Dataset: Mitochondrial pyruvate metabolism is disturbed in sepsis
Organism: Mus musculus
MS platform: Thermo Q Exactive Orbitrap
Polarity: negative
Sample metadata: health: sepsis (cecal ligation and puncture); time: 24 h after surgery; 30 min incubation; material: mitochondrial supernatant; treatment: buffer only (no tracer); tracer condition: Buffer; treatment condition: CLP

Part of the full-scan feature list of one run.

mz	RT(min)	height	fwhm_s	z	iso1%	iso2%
495.354	28.72	3.3e5	10	-	-	-
505.328	28.72	3.2e5	57	-	-	-
405.251	28.72	2.9e5	16	-	-	-
181.123	28.74	3.2e5	21	-	-	-
212.080	28.74	3.0e5	11	-	-	-
398.290	28.75	1.1e6	46	-	-	-
436.317	28.77	1.5e6	14	1	25	-
379.258	28.77	7.3e5	47	-	-	-
300.236	28.77	5.3e5	15	-	-	-
408.274	28.77	5.1e5	16	-	-	-
170.155	28.77	3.4e5	12	-	-	-
461.301	28.77	3.3e5	45	-	-	-
457.327	28.78	5.3e5	13	-	-	-
430.299	28.78	4.2e5	12	-	-	-
98.061	28.78	3.0e5	17	-	-	-
370.258	28.79	1.3e6	16	-	-	-
262.180	28.79	1.1e6	14	-	-	-
419.254	28.79	6.0e5	17	-	-	-
254.248	28.79	5.7e5	13	-	-	-
397.278	28.79	3.4e5	24	-	-	-
136.077	28.79	2.9e5	71	-	-	-
444.307	28.80	1.0e6	21	-	-	-
399.285	28.81	2.7e6	14	1	22	-
480.344	28.81	4.9e5	18	-	-	-
333.253	28.81	3.5e5	21	-	-	-
130.087	28.81	3.0e5	56	-	-	-
197.154	28.82	1.1e6	26	-	-	-
338.268	28.82	6.5e5	61	-	-	-
247.170	28.82	5.9e5	15	-	-	-
339.263	28.82	4.2e5	79	-	-	-
427.353	28.82	3.3e5	18	-	-	-
352.247	28.83	2.9e6	20	1	22	-
372.274	28.83	3.1e5	14	-	-	-
384.285	28.84	5.8e5	20	-	-	-
361.211	28.84	5.5e5	14	-	-	-
358.277	28.85	3.0e5	13	-	-	-
431.321	28.86	3.1e5	13	-	-	-
250.180	28.86	3.1e5	24	-	-	-
364.247	28.87	4.4e5	36	-	-	-
453.369	28.88	9.0e6	18	1	27	4
429.324	28.88	1.0e6	17	-	-	-
159.066	28.88	2.9e5	9	-	-	-
297.151	28.89	9.5e6	13	1	17	4
393.347	28.89	7.0e6	20	1	27	-
433.270	28.89	3.5e5	97	-	-	-
470.396	28.91	3.9e5	17	-	-	-
381.238	28.92	3.5e5	12	-	-	-
336.300	28.93	3.3e5	11	-	-	-
424.269	28.94	2.9e5	16	-	-	-
332.221	28.96	7.4e5	27	-	-	-
497.323	28.96	4.9e5	26	-	-	-
206.155	28.96	4.3e5	20	-	-	-
459.286	28.96	3.4e5	12	-	-	-
323.269	28.96	3.0e5	26	-	-	-
271.227	28.97	2.3e6	16	1	21	-
392.242	28.97	8.4e5	14	-	-	-
212.080	28.97	3.0e5	12	-	-	-
295.226	28.99	1.0e6	17	-	-	-
466.365	28.99	5.3e5	14	-	-	-
293.211	28.99	2.9e5	17	-	-	-
212.070	29.00	3.9e5	77	-	-	-
437.337	29.02	1.6e6	13	1	27	-
477.297	29.02	3.8e5	44	-	-	-
311.269	29.03	1.0e6	18	-	-	-
531.344	29.03	3.4e5	18	-	-	-
186.150	29.04	3.3e5	26	-	-	-
343.294	29.05	4.9e5	21	-	-	-
347.232	29.05	4.8e5	43	-	-	-
213.074	29.05	3.7e5	3	-	-	-
442.299	29.06	4.5e5	17	-	-	-
133.924	29.06	2.9e5	10	-	-	-
433.306	29.09	2.1e6	14	1	29	-
465.333	29.09	1.8e6	16	-	-	-
441.296	29.09	1.6e6	17	-	-	-
221.154	29.09	1.3e6	13	1	19	-
336.253	29.09	1.2e6	54	-	-	-
346.258	29.09	9.3e5	29	-	-	-
578.490	29.09	6.8e5	87	1	43	-
475.317	29.09	5.7e5	18	-	-	-
417.274	29.09	4.0e5	96	-	-	-
436.289	29.09	3.0e5	25	-	-	-
200.173	29.09	3.0e5	12	-	-	-
407.254	29.09	2.9e5	6	-	-	-
310.176	29.10	7.9e6	10	1	4	-
478.336	29.10	3.6e5	18	-	-	-
412.288	29.10	3.1e5	16	-	-	-
495.307	29.11	3.0e5	16	-	-	-
466.336	29.12	6.1e5	15	-	-	-
425.301	29.13	9.2e6	14	1	25	-
401.256	29.13	1.2e6	14	-	-	-
493.328	29.13	5.3e5	28	-	-	-
458.322	29.13	4.0e5	13	-	-	-
434.301	29.14	3.3e5	12	-	-	-
234.113	29.14	9.0e5	14	-	-	-
258.206	29.14	5.8e5	13	-	-	-
99.009	29.15	7.8e5	5	-	-	-
313.237	29.15	4.5e5	15	-	-	-
367.295	29.16	6.1e5	32	-	-	-
279.162	29.16	4.5e5	16	-	-	-
421.342	29.17	4.0e5	29	-	-	-
403.253	29.17	3.5e5	10	-	-	-
309.165	29.17	3.4e5	9	-	-	-
508.412	29.17	3.2e5	10	-	-	-
592.433	29.17	3.0e5	9	-	-	-
284.222	29.18	4.8e6	16	1	19	-
400.305	29.18	5.1e5	32	-	-	-
337.256	29.18	3.1e5	24	-	-	-
328.247	29.20	5.6e6	14	1	20	-
268.227	29.20	1.8e6	14	1	20	-
433.342	29.20	3.4e5	18	-	-	-
474.318	29.21	3.1e5	8	-	-	-
330.227	29.22	1.6e6	18	1	24	-
278.223	29.23	8.1e5	13	-	-	-
371.290	29.24	8.0e6	13	1	21	-
488.349	29.24	6.7e5	16	1	35	-
212.080	29.24	3.3e5	18	-	-	-
413.264	29.24	3.0e5	20	-	-	-
427.280	29.25	3.2e6	16	1	24	-
252.160	29.25	2.0e6	15	1	16	-
334.237	29.25	1.9e6	15	1	21	-
385.305	29.25	1.4e6	19	1	25	-
99.009	29.25	8.7e5	3	-	-	-
447.322	29.25	7.5e5	15	-	-	-
393.293	29.25	2.9e5	5	-	-	-
180.176	29.26	4.9e5	10	-	-	-
102.056	29.26	3.5e5	82	-	-	-
403.236	29.29	4.0e5	15	-	-	-
325.284	29.30	5.3e5	14	-	-	-
412.269	29.31	1.4e6	16	-	-	-
274.165	29.31	2.9e5	12	-	-	-
309.253	29.32	4.6e5	16	-	-	-
355.205	29.32	3.8e5	9	-	-	-
365.279	29.33	2.2e6	35	1	24	-
213.074	29.33	4.6e5	34	-	-	-
347.268	29.33	4.6e5	13	-	-	-
494.396	29.33	4.0e5	23	-	-	-
236.129	29.33	3.7e5	26	-	-	-
313.248	29.33	3.2e5	24	-	-	-
423.285	29.34	1.1e6	18	1	29	-
470.359	29.35	3.7e5	30	-	-	-
436.390	29.36	4.4e5	15	-	-	-
413.272	29.36	3.6e5	12	-	-	-
256.191	29.37	3.2e5	18	-	-	-
99.009	29.37	6.9e5	4	-	-	-
437.106	29.37	3.7e5	58	-	-	-
386.289	29.38	4.7e6	14	1	21	-
183.139	29.38	5.4e5	16	-	-	-
145.014	29.39	2.9e5	90	-	-	-
866.584	29.40	4.1e5	21	-	-	-
469.328	29.41	6.4e5	36	-	-	-
494.359	29.41	3.8e5	15	-	-	-
348.252	29.41	3.8e5	22	-	-	-
333.253	29.41	3.2e5	18	-	-	-
390.263	29.41	3.0e5	22	-	-	-
496.411	29.41	3.0e5	12	-	-	-
369.274	29.42	4.5e6	28	1	21	-
199.170	29.42	4.5e6	13	1	13	-
399.221	29.42	8.3e5	10	-	-	-
99.009	29.42	7.6e5	19	-	-	-
441.332	29.42	7.1e5	20	-	-	-
399.231	29.42	3.7e5	9	-	-	-
341.315	29.42	3.6e5	18	-	-	-
212.080	29.42	3.5e5	7	-	-	-
491.348	29.43	5.9e5	43	-	-	-
270.206	29.45	1.3e6	18	-	-	-
297.242	29.45	1.1e6	18	-	-	-
251.147	29.45	7.7e5	14	-	-	-
212.070	29.45	4.2e5	24	-	-	-
393.310	29.45	4.0e5	28	-	-	-
384.285	29.46	3.1e5	18	-	-	-
401.337	29.47	7.6e5	27	-	-	-
441.252	29.48	9.6e6	11	1	21	5
250.144	29.48	4.6e6	14	-	-	-
354.310	29.48	4.7e5	13	-	-	-
373.269	29.48	4.0e5	50	-	-	-
507.344	29.48	3.2e5	88	-	-	-
357.274	29.50	4.0e6	13	1	21	-
414.332	29.50	6.3e5	19	-	-	-
405.251	29.50	3.5e5	32	-	-	-
341.126	29.51	1.8e6	41	-	-	-
211.153	29.51	1.1e6	15	-	-	-
257.211	29.51	3.3e5	16	-	-	-
337.284	29.52	1.9e6	14	1	20	-
281.105	29.52	4.6e5	23	-	-	-
410.290	29.52	3.4e5	26	-	-	-
332.242	29.52	3.1e5	12	-	-	-
250.180	29.52	3.0e5	10	-	-	-
485.278	29.53	5.9e6	10	1	25	5
451.353	29.53	7.6e5	26	1	32	-
536.407	29.53	7.5e5	24	1	33	-
398.309	29.53	3.4e5	20	-	-	-
449.301	29.54	2.0e6	14	1	29	-
387.285	29.54	3.0e5	25	-	-	-
366.263	29.55	7.9e5	39	-	-	-
377.315	29.55	4.5e5	14	-	-	-
156.139	29.55	4.1e5	16	-	-	-
297.253	29.55	3.9e5	17	-	-	-
500.370	29.55	3.4e5	18	-	-	-
320.305	29.56	1.3e6	16	1	23	-
866.584	29.56	3.9e5	5	-	-	-
296.205	29.57	3.8e5	19	-	-	-
529.305	29.59	2.7e6	10	1	26	-
380.326	29.60	4.9e5	17	-	-	-
295.201	29.61	2.2e6	21	-	-	-
489.333	29.61	3.7e5	132	-	-	-
466.364	29.62	4.4e5	13	-	-	-
573.331	29.63	1.6e6	10	1	28	-
212.070	29.63	4.0e5	3	-	-	-
352.247	29.64	1.8e6	14	1	25	-
324.253	29.64	1.1e6	16	-	-	-
421.378	29.64	5.8e5	24	-	-	-
272.222	29.65	2.8e6	13	1	17	-
421.306	29.65	1.1e6	60	1	26	-
168.176	29.65	7.7e5	13	-	-	-
479.385	29.65	7.3e5	18	1	31	-
359.253	29.65	7.1e5	16	-	-	-
430.328	29.66	1.2e6	34	-	-	-
415.353	29.66	4.3e5	16	-	-	-
467.312	29.66	3.8e5	25	-	-	-
362.253	29.67	2.2e6	17	1	22	-
617.357	29.67	8.4e5	11	1	30	-
213.074	29.67	4.0e5	10	-	-	-
262.180	29.68	7.9e5	20	-	-	-
490.364	29.68	4.1e5	29	-	-	-
325.248	29.68	3.6e5	29	-	-	-
205.159	29.69	1.9e6	15	1	17	-
439.317	29.69	1.2e6	36	1	27	-
269.186	29.69	5.8e5	13	-	-	-
327.178	29.69	5.2e5	14	-	-	-
866.585	29.69	5.0e5	9	-	-	-
340.247	29.70	1.6e6	14	1	21	-
661.383	29.70	4.7e5	10	-	-	-
90.733	29.70	3.4e5	17	-	-	-
463.148	29.71	3.6e5	114	-	-	-
428.312	29.72	3.5e5	13	-	-	-
269.222	29.72	3.4e5	21	-	-	-
379.295	29.73	9.4e5	17	1	26	-
360.227	29.73	6.7e5	14	-	-	-
866.585	29.75	4.6e5	3	-	-	-
498.354	29.75	4.1e5	30	-	-	-
414.285	29.76	8.9e5	21	-	-	-
165.041	29.76	5.2e5	12	-	-	-
627.499	29.76	3.1e5	66	-	-	-
705.409	29.76	3.0e5	8	-	-	-
109.029	29.77	3.1e5	22	-	-	-
326.186	29.78	2.2e6	14	-	-	-
139.076	29.78	2.1e6	14	-	-	-
399.285	29.78	1.2e6	19	1	22	-
435.358	29.78	9.5e5	17	1	33	-
269.211	29.78	8.2e5	13	-	-	-
482.359	29.78	3.9e5	21	-	-	-
453.332	29.79	2.1e6	13	1	29	-
389.256	29.79	1.5e6	12	-	-	-
391.253	29.79	4.6e5	12	-	-	-
305.211	29.79	4.2e5	18	-	-	-
444.343	29.79	3.8e5	18	-	-	-
476.385	29.79	3.3e5	18	-	-	-
320.258	29.79	3.3e5	10	-	-	-
390.299	29.79	3.3e5	16	-	-	-
418.306	29.80	4.2e5	13	-	-	-
90.733	29.80	3.5e5	7	-	-	-
443.312	29.80	3.3e5	56	-	-	-
99.009	29.82	7.9e5	256	-	-	-
301.059	29.82	2.9e5	39	-	-	-
422.337	29.83	5.0e5	19	-	-	-
505.328	29.83	3.4e5	18	-	-	-
372.274	29.84	3.6e5	48	-	-	-
426.321	29.84	3.5e5	15	-	-	-
454.372	29.84	3.3e5	23	-	-	-
330.227	29.85	1.3e6	14	-	-	-
320.198	29.85	6.2e5	14	-	-	-
212.069	29.85	4.7e5	167	-	-	-
376.261	29.85	3.7e5	10	-	-	-
478.328	29.85	3.1e5	12	-	-	-
461.151	29.86	2.9e6	136	-	-	-
401.129	29.86	1.4e6	143	1	16	-
192.139	29.86	5.5e5	16	-	-	-
429.332	29.86	5.3e5	14	-	-	-
347.268	29.86	5.0e5	13	-	-	-
393.284	29.87	5.4e5	187	-	-	-
404.279	29.87	3.3e5	27	-	-	-
433.306	29.88	2.0e6	14	-	-	-
213.197	29.88	5.5e5	19	-	-	-
511.375	29.88	3.3e5	23	-	-	-
227.212	29.89	7.2e5	16	-	-	-
297.225	29.89	4.8e5	14	-	-	-
293.186	29.89	3.4e5	17	-	-	-
407.290	29.90	7.0e5	24	-	-	-
462.151	29.90	4.7e5	109	-	-	-
335.269	29.90	3.1e5	33	-	-	-
653.301	29.90	2.9e5	7	-	-	-
434.309	29.91	6.4e5	13	-	-	-
212.080	29.91	3.3e5	8	-	-	-
344.278	29.91	3.1e5	12	-	-	-
296.222	29.92	2.6e6	14	-	-	-
485.359	29.93	1.5e6	14	1	25	-
294.206	29.93	3.3e5	82	-	-	-
397.306	29.94	1.9e6	16	1	24	-
415.259	29.94	4.9e5	15	-	-	-
337.204	29.95	5.4e6	11	1	18	-
225.185	29.95	5.5e5	15	-	-	-
542.453	29.95	4.9e5	74	-	-	-
361.247	29.95	4.7e5	14	-	-	-
402.285	29.95	4.7e5	49	-	-	-
213.074	29.95	4.2e5	6	-	-	-
492.380	29.96	3.8e5	18	-	-	-
475.353	29.96	3.5e5	78	-	-	-
435.322	29.96	3.0e5	56	-	-	-
467.348	29.97	1.6e6	17	1	29	-
407.326	29.97	1.0e6	32	-	-	-
297.253	29.97	7.0e5	17	-	-	-
299.258	29.98	1.1e6	17	-	-	-
550.459	29.98	1.1e6	13	1	31	-
212.080	29.98	3.5e5	6	-	-	-
866.585	30.00	5.6e5	25	-	-	-
403.295	30.00	3.8e5	149	-	-	-
342.263	30.01	1.2e6	14	1	23	-
500.370	30.01	3.9e5	32	-	-	-
483.343	30.02	1.0e6	54	1	32	-
212.080	30.04	3.7e5	7	-	-	-
380.279	30.05	6.0e6	13	-	-	-
271.227	30.05	2.9e6	15	1	17	-
213.186	30.05	1.0e6	27	-	-	-
326.268	30.06	4.4e5	19	-	-	-
505.301	30.07	9.1e5	10	-	-	-
320.258	30.07	4.2e5	11	-	-	-
284.222	30.08	1.0e7	26	1	17	-
320.221	30.08	3.0e5	17	-	-	-
339.198	30.09	5.4e6	13	1	20	5
381.282	30.09	1.4e6	14	-	-	-
368.279	30.09	9.9e5	28	-	-	-
424.305	30.09	5.2e5	21	-	-	-
334.285	30.09	4.1e5	18	-	-	-
475.167	30.09	3.6e5	133	-	-	-
395.327	30.09	3.4e5	12	-	-	-
449.337	30.09	4.4e5	20	-	-	-
531.317	30.09	3.9e5	14	-	-	-
377.271	30.10	8.8e5	49	-	-	-
470.367	30.10	3.3e5	38	-	-	-
399.358	30.10	3.2e5	34	-	-	-
299.232	30.11	3.5e6	13	1	19	-
429.296	30.11	1.3e6	14	-	-	-
385.342	30.11	6.0e5	22	-	-	-
387.285	30.11	3.0e5	23	-	-	-
381.230	30.12	3.9e6	11	1	20	6
369.274	30.12	2.6e6	16	-	-	-
376.269	30.12	2.0e6	17	-	-	-
512.443	30.12	5.4e5	25	-	-	-
653.301	30.13	4.6e5	10	-	-	-
470.396	30.13	4.0e5	17	-	-	-
459.343	30.13	3.3e5	17	-	-	-
332.269	30.14	3.1e5	149	-	-	-
393.293	30.15	3.0e5	13	-	-	-
351.252	30.16	1.1e6	13	1	21	-
370.277	30.16	6.1e5	14	-	-	-
425.345	30.16	2.9e5	16	-	-	-
386.289	30.17	1.4e6	15	1	24	-
376.261	30.17	1.2e6	13	-	-	-
405.310	30.17	5.7e5	14	-	-	-
484.375	30.17	3.3e5	39	-	-	-
451.353	30.17	3.0e5	60	-	-	-
142.124	30.18	3.7e6	15	-	-	-
197.154	30.18	1.7e6	13	-	-	-
405.286	30.18	1.1e6	12	1	24	-
378.258	30.18	4.0e5	12	-	-	-
356.270	30.19	3.3e5	12	-	-	-
486.427	30.19	3.0e5	18	-	-	-
388.284	30.21	4.9e5	12	-	-	-
406.295	30.21	4.2e5	13	-	-	-
866.585	30.22	6.4e5	12	-	-	-
424.353	30.22	3.9e5	17	-	-	-
143.127	30.22	3.6e5	14	-	-	-
425.256	30.23	2.1e6	10	1	21	-
394.314	30.23	4.6e5	12	-	-	-
382.269	30.23	3.5e5	10	-	-	-
290.175	30.23	3.0e5	13	-	-	-
355.266	30.24	3.1e6	13	-	-	-
430.364	30.25	2.4e6	17	-	-	-
319.226	30.25	1.3e6	15	-	-	-
370.342	30.25	8.4e5	17	-	-	-
493.328	30.25	3.9e5	19	-	-	-
212.070	30.26	5.0e5	20	-	-	-
213.074	30.26	4.1e5	6	-	-	-
384.252	30.26	3.7e5	12	-	-	-
478.328	30.27	6.0e5	12	-	-	-
418.306	30.27	5.2e5	14	-	-	-
372.293	30.27	3.0e5	12	-	-	-
345.192	30.28	6.7e5	13	-	-	-
341.279	30.28	4.9e5	43	-	-	-
393.293	30.28	3.3e5	6	-	-	-
393.310	30.29	1.6e6	14	-	-	-
431.367	30.29	6.4e5	16	-	-	-
212.080	30.29	3.7e5	15	-	-	-
407.299	30.29	3.2e5	79	-	-	-
86.061	30.29	3.1e5	32	-	-	-
469.283	30.30	1.3e6	10	1	23	-
431.312	30.30	1.1e6	19	1	26	-
220.146	30.30	3.3e5	14	-	-	-
251.201	30.32	1.4e6	13	1	19	-
139.040	30.32	3.1e5	27	-	-	-
